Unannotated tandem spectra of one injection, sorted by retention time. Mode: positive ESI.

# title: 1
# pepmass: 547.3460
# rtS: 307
m/e, Abund
547.3515, 100
245.1408, 77
387.2386, 42
245.1099, 40
529.3259, 33
367.2073, 29
522.8514, 28
188.0786, 26
189.1090, 26
545.7037, 25
135.0802, 25
413.2475, 24
359.2424, 23
89.0583, 23
467.0912, 23
544.3655, 23
234.9966, 23
498.4865, 22
526.9916, 22
319.1891, 21
545.3279, 21
443.2711, 21
343.9395, 20
187.0919, 20
358.1718, 20
509.1762, 20
214.1637, 19
285.1473, 19
323.0836, 19
545.2919, 19
125.0966, 19
219.1406, 19
491.0451, 19
503.1540, 19
227.1382, 18
303.1780, 18

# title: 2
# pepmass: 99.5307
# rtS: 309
m/e, Abund
88.0228, 100
99.5290, 87
90.5048, 80
80.9898, 45
88.0060, 15

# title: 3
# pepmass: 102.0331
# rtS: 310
m/e, Abund
79.0176, 100
88.0230, 85
97.0283, 25
83.9647, 24
84.9570, 24
91.0262, 23
99.8907, 14
88.9026, 6
93.0002, 5

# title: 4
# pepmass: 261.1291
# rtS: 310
m/e, Abund
261.1328, 100
154.0927, 51
201.9761, 49
201.1623, 46
179.0839, 43
88.0732, 42
167.0011, 41
203.1502, 40
222.1859, 37
134.0323, 35
235.0945, 35
245.2193, 33
244.2012, 31
259.1620, 30
197.0427, 28
109.0983, 28
251.1070, 26
242.1158, 25
215.2517, 16
222.2215, 15

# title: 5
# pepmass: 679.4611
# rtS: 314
m/e, Abund
679.4606, 100
227.1225, 6
393.3301, 6
469.2296, 6
168.1011, 6
177.0522, 6
677.3951, 6
176.0791, 5
367.2305, 5
467.8511, 5
89.0613, 5
201.1227, 5
602.2692, 5
619.3807, 5
395.2348, 5
119.0850, 5
269.1727, 5
365.2310, 5
503.2884, 5
298.0954, 5
137.1328, 5
459.0681, 5
677.4572, 5
319.1503, 4
639.4216, 4
431.2407, 4
677.3284, 4
459.1235, 4
582.3052, 4
172.1322, 4
297.9958, 4
390.2574, 4
460.0579, 4
505.3443, 4
350.1833, 4
641.2698, 4

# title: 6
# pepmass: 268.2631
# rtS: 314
m/e, Abund
268.2638, 100
194.1230, 31
248.1135, 28
141.1352, 25
162.9927, 23
221.1576, 20
223.1450, 19
243.8840, 19
186.9206, 19
245.0727, 19
217.0921, 18
234.1311, 18
227.0535, 16
202.8963, 6

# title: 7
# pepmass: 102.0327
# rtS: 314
m/e, Abund
79.0156, 100
88.0217, 68
91.0284, 41
97.0279, 33
100.0357, 29
93.0673, 19
84.9652, 17
88.0415, 12
98.0651, 12
78.0720, 9
91.1079, 6
88.1068, 4
90.9749, 3

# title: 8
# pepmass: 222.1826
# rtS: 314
m/e, Abund
222.1860, 100
191.0848, 85
198.9637, 63
80.9467, 62
177.0549, 60
125.0990, 54
84.9597, 53
121.0958, 49
188.1498, 49
179.1691, 41
174.9901, 38
210.8478, 12

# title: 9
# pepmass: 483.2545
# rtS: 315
m/e, Abund
267.1173, 100
441.2869, 80
239.1204, 78
211.0956, 75
158.9251, 71
139.1045, 70
466.3112, 68
90.0641, 67
217.1390, 66
197.0901, 63
99.0450, 60
372.0438, 60
425.1785, 60
177.1237, 59
295.1481, 59
233.0756, 58
458.2155, 58
149.0186, 57
218.9021, 57
232.9328, 57
107.0850, 55
265.1358, 53
226.2175, 52
387.0832, 51
438.9077, 51
232.1255, 50
410.3763, 50
446.1714, 50
240.0822, 49
247.0612, 49
457.3214, 48
387.7217, 47
468.3547, 46
279.1636, 45
311.1024, 45
357.9648, 45

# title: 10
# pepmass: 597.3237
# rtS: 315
m/e, Abund
597.3292, 100
595.3552, 41
438.2038, 29
310.2309, 22
343.1687, 21
409.2184, 21
311.2364, 19
437.1929, 18
486.2326, 17
133.0869, 16
578.2731, 16
299.1270, 16
345.1217, 16
333.1813, 15
553.3270, 15
520.5743, 15
292.1158, 15
307.1481, 15
575.2429, 15
442.3123, 14
139.1115, 14
171.1075, 14
573.1398, 14
442.1324, 13
353.1822, 13
369.1971, 13
402.2289, 13
438.2450, 13
498.1358, 13
107.0870, 13
309.1118, 13
381.1894, 13
546.2992, 13
594.3380, 13
211.0889, 12
386.2183, 12

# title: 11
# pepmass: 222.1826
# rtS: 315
m/e, Abund
222.1825, 100
183.0606, 56
201.1227, 49
125.0188, 48
187.1519, 46
198.9553, 42
97.0664, 41
141.9687, 41
200.9957, 41
159.1133, 41
181.1297, 37
182.9691, 36
202.9501, 34
180.9797, 32
189.1392, 31

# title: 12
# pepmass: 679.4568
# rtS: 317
m/e, Abund
679.4566, 100
437.1934, 50
146.1053, 15
80.0538, 14
425.2355, 14
184.0689, 13
371.2148, 13
548.3100, 13
454.2151, 13
677.3638, 13
387.1572, 12
393.1678, 12
80.9466, 12
238.0756, 12
141.0523, 12
610.3344, 12
89.0602, 11
192.9820, 11
274.9233, 11
337.2108, 11
547.2247, 11
677.4138, 11
171.1412, 11
386.2375, 11
419.1956, 11
557.7639, 10
597.2288, 10
132.1173, 10
249.1802, 10
288.9303, 10
597.9537, 10
677.3111, 10
438.1986, 10
221.0774, 9
299.1405, 9
333.1592, 9

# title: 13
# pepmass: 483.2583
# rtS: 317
m/e, Abund
483.2583, 100
333.1892, 57
404.3107, 57
481.3732, 57
223.1477, 55
210.1834, 52
219.1316, 52
267.1225, 52
368.0237, 51
376.3167, 48
297.1508, 47
175.1031, 46
481.2338, 46
293.2085, 45
303.2160, 45
377.1588, 45
157.1211, 44
195.0667, 43
127.1057, 41
462.7505, 41
170.1118, 40
308.1605, 40
245.0973, 39
419.2934, 37
480.3301, 37
255.1499, 35
297.1749, 34
371.2455, 34
434.1919, 34
269.1136, 33
241.1378, 32
266.0859, 32
381.1657, 32
456.2533, 31
273.1702, 29
361.1874, 29

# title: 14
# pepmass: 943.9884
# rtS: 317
m/e, Abund
943.9800, 100
437.1897, 50
786.4345, 42
369.1461, 40
527.3423, 40
771.2996, 40
478.1430, 39
681.3372, 39
427.2899, 38
461.3004, 38
233.0662, 37
908.2980, 37
703.2720, 36
491.1419, 35
636.3496, 34
535.3069, 34
923.4394, 34
439.1950, 33
438.1851, 32
500.1673, 32
611.1951, 32
891.5220, 32
335.1492, 31
217.1388, 30
848.5840, 30
889.0636, 30
238.0142, 29
438.2119, 29
532.3641, 29
632.4047, 29
843.3339, 29
883.5061, 29
897.8140, 29
454.1812, 28
485.2978, 28
245.0724, 28

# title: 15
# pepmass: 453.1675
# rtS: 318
m/e, Abund
453.1680, 100
417.2836, 16
451.2548, 15
179.0730, 14
267.1225, 13
200.0964, 13
119.0892, 12
233.0966, 12
174.0828, 12
353.1648, 12
207.0875, 12
229.0308, 12
263.1980, 12
265.1324, 11
355.0936, 11
107.0581, 11
111.0441, 11
311.1653, 11
402.1128, 11
183.1009, 11
161.0950, 11
413.2960, 11
222.1974, 10
451.1664, 10
155.1070, 10
401.1835, 10
450.1355, 10
451.3144, 10
413.2676, 9
339.1982, 9
354.2390, 9
239.1547, 8
315.2121, 8
416.3360, 8

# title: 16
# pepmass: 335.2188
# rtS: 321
m/e, Abund
335.2236, 100
317.2048, 45
240.0853, 32
314.7496, 29
126.0981, 27
312.9515, 27
141.0335, 25
246.1487, 24
265.1390, 23
209.0541, 23
325.1619, 23
241.0546, 22
257.7827, 22
182.0898, 22
291.2287, 21
169.0881, 20
203.1032, 20
289.2013, 19
231.0352, 18
239.1795, 18
295.1886, 18
142.0896, 16
171.1023, 16
211.1311, 12
195.0974, 11
258.2303, 10
253.0722, 7
203.0663, 3

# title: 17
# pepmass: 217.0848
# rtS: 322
m/e, Abund
194.1368, 100
205.1362, 100
204.2080, 90
180.0626, 88
111.1177, 86
213.0789, 86
195.1114, 80
133.9631, 73
197.0538, 73
157.1188, 71
181.0521, 70
198.9104, 70
174.9585, 61
165.0215, 54
165.0854, 44
164.0947, 41
205.0222, 32

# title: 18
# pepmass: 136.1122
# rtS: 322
m/e, Abund
136.1119, 100
121.0848, 8

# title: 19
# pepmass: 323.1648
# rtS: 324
m/e, Abund
321.2029, 100
323.1694, 99
105.0700, 63
195.1140, 59
121.0629, 57
151.0806, 56
97.1017, 53
289.1707, 53
230.1255, 51
274.1386, 50
281.1689, 50
136.9255, 49
154.9261, 48
160.0887, 48
225.1441, 47
266.2061, 45
137.0931, 42
193.1093, 42
265.2621, 42
279.1535, 41
259.1687, 40
102.0463, 39
185.1019, 39
239.1117, 39
306.2003, 37
183.0040, 36
281.1221, 36
157.0688, 35
221.1693, 35
176.0785, 35
290.1259, 33
189.0871, 32
308.1361, 32
305.2538, 31
321.1299, 31
277.1469, 29

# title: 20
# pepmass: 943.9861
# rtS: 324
m/e, Abund
943.9884, 100
940.5084, 45
311.1258, 44
165.0929, 41
322.9048, 40
534.3131, 36
516.2919, 35
476.2999, 35
513.2034, 33
719.3975, 33
739.2401, 32
177.0574, 31
181.0787, 30
298.8138, 30
689.1833, 30
829.9046, 30
554.4086, 29
691.5364, 29
322.1257, 28
410.2269, 28
599.2623, 28
601.3313, 28
655.3410, 28
652.3640, 27
357.2045, 27
417.2422, 27
619.3951, 27
858.3870, 27
425.0593, 26
511.2666, 26
633.3513, 26
925.2248, 26
928.4542, 25
525.4577, 25
941.4988, 25
294.8261, 24

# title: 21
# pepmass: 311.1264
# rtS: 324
m/e, Abund
311.1257, 100
142.9387, 24
86.0988, 7
125.0658, 7
95.0882, 7
271.2594, 6
309.1241, 6
97.0584, 6
143.9435, 6
273.0948, 6
155.1143, 6
295.2252, 6
268.2653, 6
160.9509, 5
193.1921, 5
227.2450, 5
185.1260, 5
195.1416, 5
236.0928, 5
179.0010, 5
292.2072, 5
293.2083, 4
245.0317, 4
277.2147, 4
293.2321, 4
270.8891, 4
189.1499, 3
101.0615, 2
308.1288, 2

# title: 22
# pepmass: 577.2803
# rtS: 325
m/e, Abund
311.1288, 100
575.3046, 34
313.1369, 34
575.3688, 23
142.9376, 22
539.3386, 22
557.3104, 22
163.1194, 21
574.3469, 20
535.7626, 19
155.0969, 19
565.3423, 18
435.2289, 18
175.1056, 17
302.1909, 17
246.1358, 17
174.1010, 17
253.1794, 17
391.2166, 16
102.0703, 16
491.2695, 16
175.0714, 15
298.9648, 15
305.2604, 15
168.1033, 15
538.3592, 15
224.0910, 14
318.1798, 14
560.2951, 14
337.1631, 13
312.1321, 13
386.8633, 13
205.0988, 13
311.0387, 13
341.1397, 13
483.3704, 13

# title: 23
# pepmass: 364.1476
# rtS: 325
m/e, Abund
362.2434, 100
323.1209, 88
341.1298, 70
154.9371, 62
359.1384, 58
276.1686, 58
346.1424, 51
353.6958, 51
294.0813, 50
293.2014, 45
342.1316, 45
322.1565, 45
364.1472, 44
321.1402, 42
81.0684, 40
275.1978, 40
115.9693, 39
285.2277, 39
111.1028, 39
167.0805, 39
192.1065, 39
193.0870, 39
135.0801, 38
361.1417, 38
301.1504, 37
275.1735, 36
321.7254, 36
127.1213, 36
233.0782, 36
340.3205, 35
216.9656, 34
343.1349, 34
281.0184, 33
149.0961, 32
220.1609, 32
229.2174, 32

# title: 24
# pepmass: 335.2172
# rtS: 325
m/e, Abund
335.2192, 100
280.1483, 30
306.1791, 23
277.1667, 23
306.1547, 23
308.2301, 23
213.0959, 21
178.0596, 20
319.1959, 20
215.0556, 19
233.1633, 19
164.1199, 18
306.0955, 18
143.1066, 17
264.2320, 17
239.0715, 16
249.0324, 16
333.2282, 16
333.1553, 16
189.1663, 16
219.1875, 15
101.0595, 15
273.0948, 14
300.2497, 11
292.2821, 5
313.2398, 3

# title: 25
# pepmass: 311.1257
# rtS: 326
m/e, Abund
311.1259, 100
142.9390, 20
131.0898, 10
159.9199, 9
97.1016, 9
188.1084, 8
191.1147, 8
141.1255, 7
165.0953, 7
173.1229, 7
301.7516, 7
189.1608, 7
225.1677, 7
195.0582, 7
195.0999, 7
136.9857, 6
247.1232, 6
309.1987, 6
127.1101, 6
295.2325, 6
160.9458, 5
215.0760, 5
194.1281, 5
291.1942, 5
308.0030, 4
293.2082, 4
135.0800, 3
183.1519, 3
237.0632, 3
153.0958, 3
194.1559, 3
249.1266, 3

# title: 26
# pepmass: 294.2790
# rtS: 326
m/e, Abund
294.2778, 100
128.1083, 15
182.1835, 14
126.0867, 13
137.1349, 13
278.1266, 12
234.2251, 12
229.9622, 12
290.1288, 11
170.1583, 11
153.1278, 10
158.9674, 10
121.1021, 10
196.1939, 10
265.2552, 10
237.1061, 10
237.1490, 10
154.1219, 9
238.9022, 9
247.1203, 8
115.0730, 8
259.2126, 8
170.9823, 7
249.1800, 7
117.9991, 6
275.2070, 4
277.7053, 4
277.2677, 3

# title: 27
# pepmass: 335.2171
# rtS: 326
m/e, Abund
335.2180, 100
97.0290, 26
184.0742, 26
314.1527, 22
115.0773, 22
97.0996, 20
231.0499, 20
251.1631, 19
283.2681, 17
290.1560, 17
333.2098, 17
253.0939, 16
163.1143, 16
243.2064, 15
131.0511, 13
181.0544, 13
333.1734, 12
266.1539, 12
252.1513, 11
277.2180, 10
220.1756, 8
193.2197, 7
314.1774, 7

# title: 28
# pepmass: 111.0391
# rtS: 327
m/e, Abund
79.0197, 100
99.0141, 81
88.0227, 77
89.0019, 77
99.0369, 68
87.0061, 67
97.0270, 67
100.0337, 67
88.0058, 63
100.0138, 61
91.0051, 57
100.1034, 31
87.9722, 24
98.0097, 11

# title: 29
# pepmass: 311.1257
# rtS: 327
m/e, Abund
311.1261, 100
142.9391, 46
155.1118, 15
173.1150, 13
194.8720, 13
143.1065, 13
287.8857, 12
124.9518, 12
247.2079, 12
309.1707, 12
179.1101, 12
213.1482, 12
202.1283, 11
293.2048, 11
85.0659, 10
215.0293, 10
309.1411, 10
295.2154, 9
257.1947, 8
206.9870, 7
259.1581, 7
207.0730, 5
277.2180, 5
295.2565, 5
208.0564, 3

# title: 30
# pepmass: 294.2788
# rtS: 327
m/e, Abund
294.2788, 100
161.1364, 15
163.1118, 14
139.0104, 14
237.1306, 14
93.0729, 13
229.0968, 13
209.1573, 13
284.1464, 13
109.1001, 12
232.0250, 12
254.2318, 12
265.2585, 12
177.0969, 11
135.1147, 10
277.1881, 10
287.1534, 9
227.0560, 9
121.0955, 7
179.1794, 5
119.9354, 5
197.2071, 4
259.2895, 3

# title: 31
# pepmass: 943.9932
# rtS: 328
m/e, Abund
943.9896, 100
284.8715, 26
226.9541, 23
232.9627, 23
312.1277, 23
279.1465, 22
223.1207, 20
251.0811, 20
142.9399, 19
672.2451, 18
233.1845, 18
600.2802, 18
499.1659, 18
541.2536, 18
680.2565, 17
683.3329, 17
923.4567, 17
427.0880, 17
540.3234, 17
627.2747, 16
402.0685, 16
351.0210, 16
391.1417, 16
437.1907, 15
515.0665, 15
516.3681, 15
565.2338, 15
801.9243, 15
542.1013, 15
339.3445, 15
410.7909, 15
697.4095, 15
924.3944, 15
296.8179, 14
334.1586, 14
674.2435, 14

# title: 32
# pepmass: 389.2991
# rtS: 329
m/e, Abund
254.2471, 100
255.2505, 34
389.3005, 14
387.2372, 10
197.9931, 9
359.1386, 6
346.7460, 6
343.3007, 6
367.1762, 6
256.2482, 5
360.1419, 5
162.0434, 5
371.2335, 5
115.0751, 5
360.0078, 5
120.9247, 5
357.1776, 5
176.8638, 5
325.1182, 5
149.0596, 5
348.1779, 5
364.1469, 5
341.1359, 4
359.8870, 4
241.1746, 4
305.0999, 4
387.7404, 4
136.9238, 4
293.2217, 4
210.8907, 4
345.1247, 4
326.1417, 4
367.2716, 4
225.1736, 4
237.1673, 4
270.2801, 4

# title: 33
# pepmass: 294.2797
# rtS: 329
m/e, Abund
294.2774, 100
180.0889, 53
133.1050, 51
95.0843, 41
149.0183, 41
278.2195, 40
85.0604, 37
137.9751, 37
95.0532, 35
97.0996, 35
123.1121, 34
196.1241, 34
170.1479, 32
257.1053, 32
275.2135, 32
135.1170, 32
220.0928, 31
223.1326, 31
98.9775, 28
126.0889, 22
226.2231, 17

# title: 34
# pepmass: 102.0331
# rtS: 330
m/e, Abund
79.0164, 100
91.0298, 67
97.0300, 37
84.9594, 31
88.0230, 23

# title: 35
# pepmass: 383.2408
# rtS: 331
m/e, Abund
383.2359, 100
312.1662, 66
343.1495, 60
381.2557, 59
296.1701, 57
372.1889, 56
278.1365, 52
282.9164, 51
341.2167, 51
252.0501, 50
291.1873, 50
365.2293, 50
378.7872, 50
282.2780, 47
338.3380, 47
149.0620, 47
209.0508, 46
283.2780, 46
364.2837, 45
162.0434, 43
367.2754, 42
161.1276, 41
257.1244, 41
242.0438, 41
336.1478, 41
245.2034, 40
364.2115, 40
304.3187, 39
361.2550, 39
381.1808, 37
137.0975, 36
225.1467, 35
249.0637, 35
283.0872, 35
356.1252, 35
169.0981, 34

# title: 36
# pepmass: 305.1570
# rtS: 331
m/e, Abund
305.1572, 100
125.0964, 40
299.2021, 38
95.0455, 36
224.1951, 36
265.1028, 33
241.0757, 32
227.0590, 27
263.2364, 27
222.9067, 25
229.0817, 25
248.2446, 23
225.0661, 22
231.1013, 22
285.2813, 22
209.0796, 21
256.1424, 21
265.0672, 20
273.0650, 19
245.1624, 17

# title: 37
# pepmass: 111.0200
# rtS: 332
m/e, Abund
100.0199, 100
93.9853, 74
102.0363, 71
79.0173, 68
82.0192, 66
79.0474, 65
88.0265, 59
99.0153, 53
92.9463, 48
86.9208, 38

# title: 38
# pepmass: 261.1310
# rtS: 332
m/e, Abund
261.1325, 100
147.1223, 23
251.1256, 19
242.2145, 19
133.0639, 17
119.0892, 17
165.0264, 16
221.0331, 16
219.0257, 15
220.9355, 14

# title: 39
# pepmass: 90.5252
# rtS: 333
m/e, Abund
79.0169, 100
88.0222, 99
78.9377, 58
82.0102, 43

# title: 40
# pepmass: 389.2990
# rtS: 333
m/e, Abund
254.2472, 100
255.2485, 38
201.1479, 32
387.2737, 28
372.2404, 27
245.1360, 22
227.1295, 19
338.2204, 16
133.0937, 16
371.2537, 16
349.3046, 16
109.1033, 16
339.1214, 15
345.1696, 15
167.1759, 15
383.0215, 15
298.1639, 14
239.0717, 14
256.2543, 13
320.1819, 13
179.1023, 13
328.1472, 13
343.2975, 13
155.1070, 13
238.1034, 13
299.2611, 12
299.3093, 12
341.1244, 12
369.2046, 12
189.0981, 11
249.1332, 11
252.7334, 11
312.1245, 11
341.1482, 11
372.2701, 11
254.0894, 11

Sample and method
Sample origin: Homo sapiens
Mass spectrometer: maXis
This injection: extract: ethanol-water (1:1); method: maXis Impact, ESI positive; time: 4 months after first collection (Time2); material: phone surface swab
Dataset: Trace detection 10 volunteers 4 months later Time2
